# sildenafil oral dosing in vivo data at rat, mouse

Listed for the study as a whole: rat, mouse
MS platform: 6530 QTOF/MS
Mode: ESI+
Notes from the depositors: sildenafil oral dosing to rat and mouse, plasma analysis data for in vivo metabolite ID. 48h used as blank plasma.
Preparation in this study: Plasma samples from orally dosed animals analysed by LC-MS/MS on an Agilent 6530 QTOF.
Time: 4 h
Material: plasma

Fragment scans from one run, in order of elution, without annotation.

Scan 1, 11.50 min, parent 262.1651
{"ions": [[105.068, 55], [106.060, 35], [109.059, 43], [117.060, 29], [119.083, 33], [121.098, 100], [122.072, 21], [122.094, 23], [123.082, 20], [128.067, 38], [129.016, 25], [152.925, 22], [162.082, 42], [162.901, 31], [174.094, 18], [176.050, 22], [204.109, 40], [204.138, 19]]}

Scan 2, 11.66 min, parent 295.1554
{"ions": [[106.023, 50], [107.046, 53], [107.084, 75], [113.057, 46], [120.950, 60], [123.080, 46], [129.068, 95], [131.078, 86], [134.893, 100], [137.091, 49], [138.953, 73], [143.079, 48], [161.087, 50], [162.092, 61], [169.923, 42], [170.110, 47], [173.086, 79], [197.098, 46]]}

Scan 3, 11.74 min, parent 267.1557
{"ions": [[105.071, 100], [107.089, 87], [109.059, 46], [109.098, 40], [111.040, 47], [111.079, 46], [111.099, 35], [116.995, 37], [119.089, 49], [122.059, 36], [123.074, 49], [127.051, 56], [131.086, 52], [132.884, 51], [147.112, 34], [152.895, 38], [156.010, 35], [220.166, 52]]}

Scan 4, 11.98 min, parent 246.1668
{"ions": [[100.924, 50], [102.948, 38], [105.072, 73], [107.086, 55], [108.086, 39], [109.063, 100], [109.100, 38], [109.957, 44], [110.956, 61], [114.986, 46], [119.087, 48], [121.098, 48], [122.939, 60], [123.081, 65], [128.944, 49], [130.068, 44], [154.057, 53], [159.104, 41]]}

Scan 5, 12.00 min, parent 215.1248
{"ions": [[100.932, 17], [103.013, 21], [103.057, 21], [105.072, 96], [105.103, 20], [105.130, 17], [109.103, 42], [111.053, 35], [115.052, 20], [116.057, 28], [117.053, 35], [118.915, 100], [122.942, 51], [123.081, 38], [125.061, 31], [132.115, 17], [140.955, 18], [200.062, 23]]}

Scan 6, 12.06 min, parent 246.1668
{"ions": [[100.933, 100], [100.963, 42], [102.988, 20], [103.052, 24], [105.067, 33], [107.085, 49], [109.107, 28], [111.044, 91], [113.969, 32], [114.983, 38], [116.976, 22], [122.905, 29], [123.121, 20], [132.079, 19], [135.079, 20], [144.912, 33], [170.088, 25], [172.103, 30]]}

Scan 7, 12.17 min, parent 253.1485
{"ions": [[105.072, 41], [109.064, 38], [111.046, 36], [116.994, 86], [117.068, 100], [119.085, 39], [120.084, 36], [123.073, 49], [129.069, 45], [130.992, 40], [131.087, 36], [133.074, 33], [133.103, 81], [135.082, 50], [136.928, 32], [142.075, 81], [159.078, 51], [192.070, 32]]}

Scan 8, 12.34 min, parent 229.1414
{"ions": [[100.931, 77], [101.012, 19], [103.051, 22], [105.076, 42], [107.038, 25], [107.087, 64], [109.067, 100], [109.104, 60], [111.050, 34], [114.940, 19], [116.978, 66], [117.064, 32], [118.942, 20], [119.087, 31], [121.103, 24], [134.899, 50], [137.054, 40], [169.073, 38]]}

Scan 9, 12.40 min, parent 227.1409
{"ions": [[100.928, 57], [100.954, 100], [105.077, 66], [107.082, 55], [109.057, 22], [116.058, 26], [116.989, 28], [117.050, 21], [118.980, 20], [120.958, 33], [121.096, 26], [136.086, 27], [137.086, 21], [141.061, 21], [142.086, 29], [148.085, 35], [198.121, 21], [213.083, 23]]}

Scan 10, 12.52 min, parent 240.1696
{"ions": [[103.052, 13], [105.069, 20], [107.056, 14], [107.083, 20], [110.098, 48], [110.989, 12], [114.946, 11], [114.976, 12], [115.057, 11], [116.987, 25], [117.064, 16], [120.957, 16], [121.065, 100], [135.079, 55], [140.091, 21], [145.066, 14], [155.113, 11], [206.823, 12]]}

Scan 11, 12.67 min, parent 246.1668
{"ions": [[100.929, 59], [105.069, 100], [107.087, 56], [109.064, 25], [112.968, 32], [115.026, 28], [119.090, 26], [122.947, 28], [125.043, 47], [125.097, 39], [135.074, 43], [144.916, 43], [147.081, 27], [156.086, 31], [159.102, 25], [165.069, 40], [171.079, 28], [172.077, 28]]}

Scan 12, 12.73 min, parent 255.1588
{"ions": [[100.938, 24], [104.959, 29], [105.073, 31], [107.047, 31], [107.083, 41], [109.062, 46], [109.099, 54], [113.059, 35], [118.971, 55], [119.084, 29], [120.952, 100], [121.075, 24], [123.081, 32], [130.919, 27], [136.006, 26], [144.040, 26], [155.037, 25], [215.068, 38]]}

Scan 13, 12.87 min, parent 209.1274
{"ions": [[102.033, 26], [105.029, 32], [105.065, 70], [106.931, 38], [107.055, 16], [107.091, 32], [116.063, 74], [119.984, 19], [121.048, 41], [122.090, 21], [123.078, 100], [123.109, 43], [142.071, 22], [166.114, 55], [166.144, 26], [167.072, 24], [168.068, 88], [196.089, 16]]}

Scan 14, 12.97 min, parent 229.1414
{"ions": [[100.931, 89], [105.066, 100], [107.045, 35], [107.085, 38], [109.066, 37], [109.097, 61], [111.034, 47], [114.946, 49], [117.062, 69], [118.071, 81], [119.086, 80], [120.918, 49], [121.035, 59], [134.892, 68], [138.923, 43], [144.956, 39], [146.090, 35], [185.089, 42]]}

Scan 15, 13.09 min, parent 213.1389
{"ions": [[105.073, 44], [107.053, 32], [109.100, 77], [112.964, 20], [114.026, 21], [116.055, 19], [122.935, 66], [122.951, 41], [124.104, 20], [129.071, 26], [131.079, 33], [131.928, 31], [133.929, 100], [141.042, 19], [142.075, 32], [161.983, 20], [165.069, 51], [184.085, 24]]}

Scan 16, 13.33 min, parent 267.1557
{"ions": [[104.062, 24], [107.085, 96], [111.076, 21], [112.070, 24], [117.002, 20], [118.921, 53], [119.006, 28], [119.973, 31], [123.081, 100], [123.119, 19], [124.041, 19], [137.083, 22], [147.083, 25], [148.084, 24], [150.872, 52], [150.909, 25], [151.916, 26], [152.912, 21]]}

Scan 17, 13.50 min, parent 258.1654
{"ions": [[105.067, 77], [107.087, 45], [109.063, 31], [109.100, 57], [119.086, 66], [120.954, 67], [121.061, 28], [121.099, 100], [123.990, 65], [136.930, 46], [137.094, 57], [137.116, 40], [140.951, 27], [144.087, 27], [145.085, 25], [146.965, 31], [173.966, 48], [175.949, 25]]}

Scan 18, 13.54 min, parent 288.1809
{"ions": [[106.072, 53], [107.067, 84], [109.093, 64], [111.075, 81], [111.889, 67], [114.948, 62], [119.080, 38], [120.045, 41], [121.098, 100], [123.078, 42], [144.915, 52], [148.066, 33], [153.093, 49], [155.096, 33], [156.885, 40], [164.046, 46], [169.042, 34], [177.072, 37]]}

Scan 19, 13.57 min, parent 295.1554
{"ions": [[110.076, 33], [114.994, 52], [115.054, 47], [117.068, 30], [117.094, 31], [118.919, 100], [119.087, 34], [121.103, 49], [123.081, 34], [131.083, 32], [134.891, 75], [136.922, 46], [140.904, 71], [142.078, 69], [147.107, 36], [162.123, 43], [192.873, 31], [220.113, 42]]}

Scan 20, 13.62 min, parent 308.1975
{"ions": [[101.063, 76], [105.075, 24], [106.029, 26], [109.064, 39], [121.104, 32], [123.077, 29], [133.093, 49], [133.114, 28], [137.057, 23], [137.098, 33], [139.080, 22], [146.953, 27], [153.049, 47], [172.071, 29], [172.965, 22], [184.906, 20], [196.131, 100], [265.082, 46]]}

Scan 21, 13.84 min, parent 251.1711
{"ions": [[103.018, 69], [109.067, 74], [113.964, 74], [117.002, 68], [121.063, 100], [122.947, 58], [123.081, 59], [130.026, 79], [131.047, 81], [133.906, 57], [136.080, 57], [136.924, 77], [144.095, 100], [146.089, 77], [149.105, 59], [163.082, 80], [174.123, 69], [181.079, 67]]}

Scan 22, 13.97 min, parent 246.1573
{"ions": [[100.930, 100], [103.001, 32], [106.071, 27], [108.084, 66], [109.061, 86], [109.100, 34], [115.055, 33], [116.064, 45], [119.089, 68], [122.947, 51], [123.076, 59], [131.935, 34], [135.080, 75], [143.029, 37], [147.114, 27], [149.133, 33], [154.064, 41], [171.100, 53]]}

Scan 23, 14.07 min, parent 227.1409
{"ions": [[100.931, 94], [101.932, 47], [103.052, 34], [105.067, 100], [107.056, 27], [107.086, 75], [108.075, 44], [108.096, 31], [114.036, 32], [117.004, 36], [119.079, 60], [120.952, 30], [120.991, 32], [122.956, 46], [123.076, 64], [132.918, 30], [144.955, 40], [176.039, 44]]}

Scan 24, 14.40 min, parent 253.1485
{"ions": [[100.932, 22], [105.073, 42], [106.061, 25], [107.084, 20], [108.086, 25], [108.978, 35], [109.069, 24], [111.042, 27], [116.995, 23], [120.955, 60], [123.080, 100], [133.063, 43], [133.095, 26], [134.886, 23], [137.094, 57], [142.078, 20], [144.103, 36], [162.819, 19]]}

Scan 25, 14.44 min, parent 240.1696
{"ions": [[100.924, 56], [105.073, 35], [108.073, 47], [109.062, 72], [110.095, 100], [111.048, 47], [114.980, 55], [116.997, 56], [118.991, 43], [119.047, 44], [119.079, 47], [122.073, 61], [123.082, 68], [124.038, 49], [136.039, 32], [155.117, 89], [156.085, 40], [195.148, 68]]}

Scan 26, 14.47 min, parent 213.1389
{"ions": [[100.934, 41], [104.051, 33], [107.082, 47], [109.059, 100], [109.094, 44], [110.969, 41], [115.049, 48], [116.970, 40], [118.028, 39], [122.942, 38], [123.079, 33], [128.051, 44], [131.933, 95], [132.987, 41], [142.073, 52], [146.089, 34], [149.091, 37], [194.885, 38]]}

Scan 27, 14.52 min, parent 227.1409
{"ions": [[100.935, 70], [102.953, 75], [102.977, 30], [105.072, 60], [109.063, 100], [109.105, 54], [112.072, 37], [116.057, 39], [117.072, 49], [120.099, 32], [121.095, 88], [123.077, 86], [124.052, 35], [132.077, 43], [138.063, 33], [151.080, 49], [172.065, 31], [189.039, 56]]}

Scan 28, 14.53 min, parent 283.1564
{"ions": [[105.067, 95], [107.089, 57], [108.082, 100], [113.940, 41], [118.922, 34], [119.084, 88], [123.084, 91], [136.935, 49], [136.993, 47], [139.074, 52], [146.094, 31], [147.117, 42], [152.058, 35], [152.902, 82], [163.111, 45], [165.011, 34], [171.913, 41], [204.932, 35]]}

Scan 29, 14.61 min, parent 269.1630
{"ions": [[100.933, 95], [106.028, 43], [107.086, 53], [109.067, 67], [111.042, 62], [111.081, 42], [120.951, 100], [124.082, 38], [131.083, 50], [134.892, 54], [135.079, 43], [136.095, 44], [137.095, 42], [142.078, 44], [149.095, 44], [151.069, 69], [185.112, 34], [242.828, 41]]}

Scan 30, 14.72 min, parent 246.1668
{"ions": [[100.928, 79], [100.968, 73], [101.060, 55], [105.065, 36], [107.087, 54], [109.061, 81], [109.108, 36], [111.037, 60], [119.082, 100], [123.077, 60], [123.119, 50], [128.871, 35], [132.076, 55], [137.094, 45], [144.074, 33], [145.100, 41], [147.107, 59], [148.072, 49]]}

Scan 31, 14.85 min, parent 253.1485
{"ions": [[105.067, 100], [107.040, 50], [107.092, 51], [108.074, 59], [108.975, 59], [109.096, 36], [109.966, 35], [111.068, 38], [113.964, 47], [115.951, 42], [116.995, 71], [117.989, 43], [122.091, 34], [123.082, 41], [133.101, 65], [142.074, 40], [150.924, 35], [156.092, 33]]}

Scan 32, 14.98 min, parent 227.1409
{"ions": [[100.930, 78], [100.954, 47], [103.052, 46], [105.068, 46], [110.068, 30], [118.921, 48], [119.085, 40], [121.067, 30], [122.073, 51], [123.079, 100], [124.103, 42], [125.103, 31], [130.073, 52], [134.893, 61], [136.086, 41], [140.955, 48], [141.063, 41], [212.061, 31]]}

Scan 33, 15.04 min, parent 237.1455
{"ions": [[105.065, 100], [107.091, 24], [109.066, 22], [113.057, 22], [116.997, 49], [118.066, 52], [118.917, 22], [121.095, 26], [123.080, 78], [129.064, 21], [131.089, 19], [132.082, 24], [146.096, 31], [148.085, 20], [169.100, 21], [175.097, 22], [194.049, 23], [214.827, 29]]}

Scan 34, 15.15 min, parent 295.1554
{"ions": [[105.068, 100], [107.084, 79], [108.071, 57], [108.970, 40], [109.066, 46], [109.101, 70], [112.969, 45], [119.083, 60], [120.086, 29], [121.067, 29], [139.992, 37], [144.920, 36], [148.103, 31], [149.109, 40], [163.077, 46], [173.091, 37], [178.936, 37], [206.056, 33]]}

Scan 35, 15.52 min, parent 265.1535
{"ions": [[102.089, 49], [102.943, 30], [103.053, 43], [105.072, 100], [107.085, 45], [109.066, 31], [116.054, 29], [118.920, 29], [120.087, 38], [121.100, 42], [123.075, 39], [125.084, 37], [134.968, 29], [137.023, 31], [142.953, 44], [148.093, 42], [178.086, 29], [195.055, 29]]}

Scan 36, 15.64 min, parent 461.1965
{"ions": [[141.034, 3], [254.078, 6], [255.118, 6], [268.146, 4], [282.116, 4], [283.119, 100], [284.121, 38], [285.129, 8], [297.128, 5], [299.117, 24], [311.147, 40], [312.157, 15], [313.162, 7], [331.085, 4], [377.121, 9], [378.127, 4], [379.135, 3], [461.194, 12]]}

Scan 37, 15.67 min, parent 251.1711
{"ions": [[105.069, 48], [109.064, 49], [115.057, 38], [116.996, 94], [120.950, 33], [121.081, 45], [122.037, 35], [123.078, 35], [129.069, 38], [131.968, 48], [132.075, 35], [136.051, 100], [136.086, 30], [137.055, 38], [213.090, 35], [225.078, 48], [226.105, 32], [227.089, 43]]}

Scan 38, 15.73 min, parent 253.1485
{"ions": [[106.076, 46], [106.975, 44], [107.085, 66], [109.060, 46], [111.083, 46], [115.040, 62], [117.067, 48], [121.058, 100], [129.065, 68], [135.992, 56], [136.050, 50], [136.930, 65], [137.116, 39], [160.080, 49], [169.066, 38], [170.067, 44], [182.071, 48], [186.123, 43]]}

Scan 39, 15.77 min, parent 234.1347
{"ions": [[103.002, 43], [107.089, 42], [109.063, 22], [112.993, 25], [119.088, 56], [120.077, 28], [125.990, 30], [129.062, 72], [132.082, 37], [134.018, 22], [134.892, 100], [135.100, 23], [136.955, 33], [146.072, 40], [148.113, 25], [153.864, 24], [158.093, 39], [160.130, 28]]}

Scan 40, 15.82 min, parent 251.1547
{"ions": [[103.054, 29], [116.992, 30], [117.057, 37], [132.071, 31], [136.054, 100], [143.080, 32], [146.062, 25], [158.075, 24], [160.046, 25], [170.074, 35], [174.102, 22], [197.072, 22], [211.079, 26], [213.073, 41], [225.084, 37], [227.093, 42], [239.091, 38], [241.104, 25]]}

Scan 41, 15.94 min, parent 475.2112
{"ions": [[100.096, 55], [111.074, 16], [115.077, 18], [131.059, 31], [135.111, 18], [143.032, 19], [149.128, 18], [157.926, 20], [170.919, 17], [183.138, 17], [225.940, 22], [231.031, 19], [253.071, 20], [261.789, 18], [283.113, 100], [289.956, 17], [312.136, 23], [374.903, 14]]}

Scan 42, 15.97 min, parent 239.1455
{"ions": [[101.973, 51], [103.049, 43], [105.068, 100], [109.067, 45], [110.091, 58], [112.967, 38], [114.953, 44], [116.062, 52], [116.991, 42], [119.085, 99], [123.084, 58], [132.949, 51], [135.100, 64], [140.882, 42], [145.053, 40], [151.863, 42], [156.088, 56], [195.150, 66]]}

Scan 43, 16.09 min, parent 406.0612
{"ions": [[100.964, 43], [110.972, 16], [113.962, 49], [121.968, 14], [123.060, 23], [123.986, 100], [124.050, 24], [124.984, 19], [125.981, 14], [126.963, 81], [127.012, 14], [127.947, 13], [137.006, 16], [155.990, 12], [167.972, 27], [174.090, 19], [174.940, 15], [286.170, 13]]}

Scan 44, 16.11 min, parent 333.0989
{"ions": [[106.963, 47], [109.058, 74], [111.037, 81], [116.081, 61], [121.104, 52], [123.057, 72], [129.072, 40], [130.030, 44], [135.043, 52], [135.076, 66], [145.102, 100], [157.033, 48], [157.089, 50], [185.019, 76], [191.077, 39], [197.136, 36], [221.075, 46], [272.183, 43]]}

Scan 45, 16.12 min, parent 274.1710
{"ions": [[100.932, 35], [107.085, 28], [110.064, 31], [111.075, 32], [121.056, 33], [123.070, 48], [124.082, 55], [125.095, 39], [139.071, 39], [144.956, 85], [145.059, 30], [146.950, 28], [149.080, 40], [171.967, 38], [172.953, 41], [174.952, 100], [175.112, 25], [203.103, 25]]}

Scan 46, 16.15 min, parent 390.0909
{"ions": [[104.927, 28], [107.084, 50], [109.058, 34], [110.976, 40], [111.075, 41], [121.084, 31], [123.051, 51], [126.974, 56], [130.948, 100], [132.974, 46], [137.085, 38], [149.062, 36], [154.958, 32], [160.083, 29], [232.888, 39], [244.930, 28], [250.046, 29], [347.370, 29]]}

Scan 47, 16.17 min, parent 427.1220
{"ions": [[115.001, 6], [117.008, 5], [119.027, 7], [142.991, 100], [143.054, 8], [143.100, 3], [143.950, 5], [143.987, 8], [158.981, 7], [168.969, 10], [172.990, 3], [177.003, 4], [186.980, 50], [187.052, 4], [222.951, 4], [224.933, 3], [225.069, 4], [250.943, 13]]}

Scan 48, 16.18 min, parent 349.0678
{"ions": [[104.927, 49], [107.083, 100], [108.959, 43], [109.064, 64], [110.981, 67], [116.986, 43], [121.098, 57], [123.049, 58], [124.058, 45], [127.979, 65], [129.038, 43], [130.948, 78], [135.122, 64], [144.938, 51], [227.131, 56], [251.105, 54], [255.173, 57], [320.823, 62]]}

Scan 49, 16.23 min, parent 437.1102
{"ions": [[100.966, 48], [109.063, 19], [116.986, 27], [120.020, 27], [126.963, 100], [129.010, 17], [131.012, 27], [142.990, 82], [153.037, 17], [154.966, 28], [155.026, 27], [168.977, 36], [173.014, 34], [174.945, 25], [184.983, 19], [186.983, 100], [199.943, 19], [250.933, 28]]}

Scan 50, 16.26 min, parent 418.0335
{"ions": [[100.965, 37], [114.994, 50], [115.978, 48], [122.093, 30], [123.079, 60], [126.948, 87], [126.986, 53], [142.986, 51], [143.974, 100], [147.915, 44], [150.120, 37], [156.009, 52], [156.993, 33], [163.940, 51], [174.947, 35], [214.108, 36], [234.900, 63], [353.836, 31]]}

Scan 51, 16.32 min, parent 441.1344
{"ions": [[103.008, 29], [110.012, 7], [110.974, 11], [114.995, 17], [121.016, 8], [124.956, 8], [126.967, 18], [127.037, 10], [130.996, 12], [142.989, 100], [154.965, 11], [157.099, 7], [168.972, 23], [174.932, 20], [186.983, 44], [187.988, 7], [224.794, 8], [250.954, 8]]}

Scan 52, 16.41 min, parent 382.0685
{"ions": [[114.006, 33], [124.971, 45], [126.946, 100], [137.095, 20], [137.889, 20], [140.045, 31], [142.990, 50], [143.996, 45], [144.967, 23], [164.112, 21], [187.111, 19], [216.933, 34], [221.892, 37], [251.125, 37], [252.954, 26], [267.797, 23], [314.897, 32], [324.874, 21]]}

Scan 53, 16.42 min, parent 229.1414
{"ions": [[100.935, 100], [105.071, 75], [109.061, 72], [109.098, 44], [110.102, 61], [112.114, 46], [117.071, 73], [118.062, 90], [119.073, 43], [120.072, 45], [123.074, 67], [124.074, 72], [130.061, 97], [140.056, 78], [143.070, 96], [144.080, 46], [152.054, 48], [189.095, 47]]}

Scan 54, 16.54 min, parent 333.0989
{"ions": [[101.057, 65], [107.901, 41], [123.078, 51], [131.089, 43], [133.082, 50], [145.060, 75], [145.095, 93], [147.075, 54], [155.035, 42], [155.088, 100], [164.867, 59], [173.103, 80], [190.110, 41], [198.098, 62], [216.119, 61], [227.875, 43], [228.133, 52], [275.023, 86]]}

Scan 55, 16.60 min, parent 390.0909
{"ions": [[107.079, 50], [109.045, 38], [110.973, 64], [111.958, 33], [114.962, 37], [120.074, 35], [121.100, 42], [123.061, 100], [125.095, 58], [126.970, 41], [130.947, 87], [134.985, 41], [165.121, 28], [174.941, 53], [182.946, 39], [223.052, 28], [223.085, 30], [257.126, 33]]}

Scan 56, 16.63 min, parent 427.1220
{"ions": [[104.005, 6], [115.000, 6], [116.965, 8], [136.065, 6], [142.992, 100], [158.982, 7], [161.107, 7], [168.972, 22], [172.075, 6], [186.983, 53], [187.977, 7], [189.001, 8], [218.922, 6], [234.891, 7], [237.091, 7], [250.942, 19], [253.121, 7], [267.093, 9]]}

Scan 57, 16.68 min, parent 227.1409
{"ions": [[100.929, 83], [101.035, 25], [102.971, 35], [104.050, 25], [105.071, 100], [106.917, 26], [107.084, 56], [108.054, 27], [108.085, 23], [108.979, 28], [109.064, 30], [109.098, 78], [121.079, 32], [123.084, 82], [124.072, 26], [127.055, 62], [135.083, 31], [170.026, 23]]}

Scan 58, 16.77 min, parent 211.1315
{"ions": [[101.966, 58], [105.068, 100], [106.072, 95], [109.068, 33], [109.102, 85], [109.145, 31], [109.971, 72], [112.071, 47], [113.036, 44], [119.093, 34], [120.097, 37], [120.954, 64], [123.083, 37], [131.038, 78], [131.930, 67], [134.888, 91], [153.063, 31], [156.077, 34]]}

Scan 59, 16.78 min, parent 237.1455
{"ions": [[102.997, 52], [103.049, 20], [105.069, 74], [106.073, 47], [112.990, 19], [116.987, 43], [118.921, 49], [119.085, 62], [121.037, 21], [122.974, 25], [123.079, 100], [128.055, 54], [130.077, 25], [136.077, 39], [139.046, 34], [147.072, 24], [163.130, 23], [192.041, 23]]}

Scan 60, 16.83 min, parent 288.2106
{"ions": [[107.083, 42], [109.080, 54], [111.049, 100], [111.077, 67], [116.984, 43], [119.087, 59], [120.089, 53], [121.102, 33], [127.913, 42], [132.058, 54], [132.086, 33], [133.084, 32], [134.063, 41], [140.959, 38], [144.088, 37], [145.103, 56], [193.132, 31], [195.097, 32]]}

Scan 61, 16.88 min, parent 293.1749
{"ions": [[105.068, 82], [109.061, 100], [111.040, 31], [119.081, 27], [122.086, 32], [123.059, 42], [128.086, 29], [128.927, 35], [129.063, 48], [134.891, 35], [136.930, 40], [145.101, 44], [149.089, 39], [162.093, 30], [167.956, 26], [168.106, 32], [172.116, 29], [172.927, 34]]}

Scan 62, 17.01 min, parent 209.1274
{"ions": [[103.001, 53], [105.036, 48], [105.072, 55], [106.023, 47], [107.060, 65], [109.060, 63], [113.026, 95], [119.048, 36], [119.967, 41], [120.950, 100], [122.095, 95], [123.040, 57], [124.079, 98], [133.098, 79], [134.987, 45], [135.090, 78], [140.914, 93], [146.094, 37]]}

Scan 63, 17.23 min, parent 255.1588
{"ions": [[105.072, 4], [107.048, 3], [108.985, 14], [109.079, 4], [111.040, 2], [116.992, 2], [119.086, 4], [120.956, 3], [121.103, 3], [144.960, 87], [145.062, 3], [145.963, 4], [146.956, 16], [171.976, 2], [172.955, 100], [173.076, 3], [173.963, 4], [174.951, 16]]}

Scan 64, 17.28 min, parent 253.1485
{"ions": [[105.072, 14], [108.981, 11], [109.102, 11], [111.084, 8], [117.000, 27], [119.084, 11], [120.966, 7], [123.076, 14], [133.875, 7], [135.116, 7], [136.046, 7], [137.099, 7], [138.095, 8], [139.080, 11], [144.960, 70], [145.092, 7], [167.079, 9], [172.955, 100]]}

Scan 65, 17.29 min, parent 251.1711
{"ions": [[105.077, 83], [107.047, 49], [107.081, 55], [117.077, 73], [117.955, 82], [119.000, 49], [121.066, 51], [121.095, 100], [123.078, 51], [125.104, 46], [129.074, 64], [132.909, 55], [141.108, 56], [147.074, 74], [148.093, 53], [149.120, 99], [172.956, 52], [176.045, 51]]}

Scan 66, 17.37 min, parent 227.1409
{"ions": [[100.930, 92], [100.958, 38], [102.031, 20], [105.073, 74], [106.078, 25], [107.050, 23], [107.084, 54], [108.982, 36], [109.063, 37], [116.996, 17], [121.059, 17], [123.082, 66], [129.069, 17], [134.893, 40], [137.094, 27], [144.960, 100], [172.953, 25], [201.096, 21]]}

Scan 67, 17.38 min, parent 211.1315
{"ions": [[103.941, 19], [105.069, 44], [107.080, 51], [109.082, 20], [112.972, 19], [121.943, 28], [122.941, 16], [123.076, 67], [130.060, 25], [131.931, 100], [134.103, 20], [139.062, 42], [140.037, 24], [142.065, 29], [156.078, 25], [168.053, 21], [170.104, 25], [200.790, 21]]}

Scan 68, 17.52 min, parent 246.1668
{"ions": [[105.020, 38], [105.068, 67], [106.069, 34], [107.084, 89], [109.060, 82], [119.084, 100], [122.943, 52], [123.078, 95], [123.123, 55], [124.086, 37], [125.098, 64], [140.949, 63], [144.090, 57], [145.066, 53], [145.096, 36], [148.112, 62], [190.050, 40], [192.078, 34]]}

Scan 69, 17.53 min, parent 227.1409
{"ions": [[100.949, 74], [105.070, 100], [106.070, 21], [108.056, 29], [108.080, 20], [109.061, 62], [115.053, 23], [115.073, 19], [116.990, 57], [119.083, 55], [121.098, 18], [123.084, 51], [134.895, 30], [135.114, 22], [141.041, 19], [144.963, 78], [145.003, 24], [147.958, 21]]}

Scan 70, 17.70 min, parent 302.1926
{"ions": [[107.079, 43], [109.096, 43], [111.037, 26], [113.073, 23], [119.081, 34], [121.057, 30], [121.101, 75], [121.986, 45], [123.081, 100], [125.089, 30], [128.876, 30], [132.893, 48], [135.899, 37], [136.084, 38], [136.110, 25], [141.915, 24], [152.119, 35], [156.882, 41]]}

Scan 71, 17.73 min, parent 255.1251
{"ions": [[105.070, 15], [107.087, 7], [108.982, 19], [115.055, 4], [117.071, 4], [122.072, 5], [129.067, 6], [131.089, 5], [135.081, 100], [136.080, 10], [144.960, 73], [145.066, 5], [145.963, 8], [146.957, 14], [149.095, 4], [172.955, 90], [173.960, 7], [174.949, 12]]}

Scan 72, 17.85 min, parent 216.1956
{"ions": [[100.926, 15], [100.966, 25], [102.056, 14], [105.068, 100], [115.052, 35], [116.999, 28], [118.917, 34], [118.941, 19], [119.067, 14], [120.087, 20], [122.951, 43], [128.840, 14], [130.894, 16], [134.986, 21], [144.074, 23], [144.961, 87], [145.061, 50], [159.110, 15]]}

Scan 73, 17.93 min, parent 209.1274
{"ions": [[105.034, 47], [107.077, 58], [112.082, 33], [116.997, 33], [117.064, 37], [119.088, 64], [119.871, 33], [120.083, 33], [121.090, 100], [121.111, 64], [122.067, 37], [124.115, 54], [132.085, 43], [134.063, 32], [136.082, 83], [148.076, 35], [150.044, 36], [194.054, 42]]}

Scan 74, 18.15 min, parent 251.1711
{"ions": [[100.993, 25], [105.072, 100], [109.065, 68], [115.058, 62], [117.071, 28], [117.086, 22], [118.917, 69], [121.061, 22], [123.076, 47], [125.091, 27], [129.068, 27], [131.929, 42], [132.091, 24], [134.895, 33], [140.856, 20], [145.095, 55], [150.129, 32], [208.101, 26]]}
